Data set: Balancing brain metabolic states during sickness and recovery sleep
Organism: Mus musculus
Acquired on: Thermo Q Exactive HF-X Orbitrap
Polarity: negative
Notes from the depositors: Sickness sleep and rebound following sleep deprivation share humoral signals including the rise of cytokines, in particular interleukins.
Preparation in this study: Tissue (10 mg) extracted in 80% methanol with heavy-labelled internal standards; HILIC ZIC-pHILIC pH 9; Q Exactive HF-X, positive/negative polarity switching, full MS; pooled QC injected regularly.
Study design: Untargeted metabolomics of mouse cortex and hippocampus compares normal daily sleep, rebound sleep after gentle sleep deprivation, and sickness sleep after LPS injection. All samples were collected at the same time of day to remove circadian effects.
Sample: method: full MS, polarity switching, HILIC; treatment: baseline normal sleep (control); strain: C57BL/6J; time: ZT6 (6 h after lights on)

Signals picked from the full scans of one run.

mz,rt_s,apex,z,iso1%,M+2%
350.9039,1121,1.3e5,-,-,-
107.0361,1121,1.3e5,-,-,-
196.9385,1122,1.8e6,-,-,-
78.9590,1123,2.8e6,-,-,-
129.0920,1123,2.4e6,-,-,-
450.8820,1123,1.7e5,-,-,-
143.1076,1124,3.1e6,-,-,-
73.0294,1124,2.0e6,-,-,-
84.0090,1124,1.4e6,-,-,-
166.9936,1124,9.7e5,-,-,-
350.9332,1124,2.8e5,-,-,-
68.0141,1124,2.3e5,-,-,-
91.0300,1126,2.2e5,-,-,-
138.0195,1127,3.7e6,-,-,-
219.1753,1127,2.4e6,-,-,-
78.9590,1129,2.7e6,-,-,-
256.2362,1129,2.7e5,-,-,-
156.9499,1130,2.7e5,-,-,-
96.9695,1131,1.4e6,-,-,-
129.0920,1132,2.4e6,-,-,-
234.9357,1132,1.5e6,-,-,-
94.9929,1132,8.3e5,-,-,-
374.8784,1133,1.8e6,-,-,-
216.9251,1133,9.5e5,-,-,-
550.8427,1133,6.2e5,-,-,-
802.8060,1133,1.6e5,-,-,-
174.9524,1134,9.5e5,-,-,-
174.9360,1134,2.1e5,-,-,-
174.9698,1134,1.9e5,-,-,-
115.0399,1135,9.0e5,-,-,-
156.9627,1135,1.8e5,-,-,-
143.1076,1136,3.0e6,-,-,-
116.9642,1136,2.5e5,-,-,-
113.0355,1136,1.8e5,-,-,-
114.0195,1136,1.5e5,-,-,-
174.9662,1139,1.5e5,-,-,-
174.9762,1140,4.7e5,-,-,-
96.9695,1141,1.4e6,-,-,-
174.9433,1141,1.7e5,-,-,-
93.0345,1142,3.8e6,-,-,-
84.0090,1142,1.3e6,-,-,-
572.8247,1142,1.5e5,-,-,-
138.0195,1143,3.7e6,-,-,-
392.8768,1143,1.6e6,-,-,-
396.8604,1144,2.0e5,-,-,-
122.0246,1144,1.6e5,-,-,-
94.9929,1145,9.8e5,-,-,-
124.0402,1145,2.5e5,-,-,-
256.9178,1145,1.7e5,-,-,-
179.0559,1145,1.2e5,-,-,-
96.9600,1147,4.1e5,-,-,-
109.0406,1148,6.7e5,-,-,-
106.0409,1148,5.2e5,-,-,-
100.9855,1148,3.6e5,-,-,-
136.0515,1148,2.1e5,-,-,-
125.0355,1148,1.8e5,-,-,-
122.0358,1148,1.8e5,-,-,-
148.0515,1148,1.6e5,-,-,-
120.9722,1148,1.5e5,-,-,-
134.0359,1148,1.4e5,-,-,-
196.9385,1149,2.8e6,-,-,-
414.8587,1150,2.8e5,-,-,-
172.9703,1150,2.5e5,-,-,-
218.9205,1150,2.0e5,-,-,-
151.0399,1151,6.8e5,-,-,-
112.9855,1151,5.5e5,-,-,-
394.8844,1151,3.5e5,-,-,-
312.9131,1151,2.6e5,-,-,-
236.9311,1151,1.4e5,-,-,-
408.0263,1151,1.3e5,-,-,-
234.9234,1152,3.6e6,-,-,-
294.8900,1152,3.2e5,-,-,-
255.2329,1153,2.2e6,-,-,-
330.9112,1153,5.9e5,1,11,-
312.9007,1153,4.0e5,-,-,-
78.9590,1155,7.3e5,-,-,-
252.9339,1156,1.6e6,-,-,-
129.0920,1157,2.4e6,-,-,-
265.1478,1157,2.1e6,1,13,-
311.1686,1157,8.9e5,1,19,-
112.9855,1157,6.4e5,-,-,-
339.1997,1157,4.2e5,1,20,-
250.9476,1157,2.4e5,-,-,-
386.0444,1157,1.9e5,-,-,-
235.9229,1157,1.8e5,-,-,-
138.0196,1158,3.7e6,-,-,-
255.2329,1158,2.5e6,-,-,-
325.1842,1158,9.3e5,1,18,5
239.0596,1158,1.9e5,-,-,-
274.9159,1158,1.8e5,-,-,-
278.9303,1158,1.4e5,-,-,-
87.0451,1159,3.1e6,-,-,-
143.1076,1159,3.1e6,-,-,-
73.0294,1159,1.9e6,-,-,-
235.1213,1159,3.3e5,1,14,-
390.8905,1159,2.6e5,-,-,-
356.9076,1159,2.2e5,-,-,-
221.1546,1159,1.6e5,-,-,-
408.8885,1159,1.4e5,-,-,-
170.9968,1160,4.3e5,-,-,-
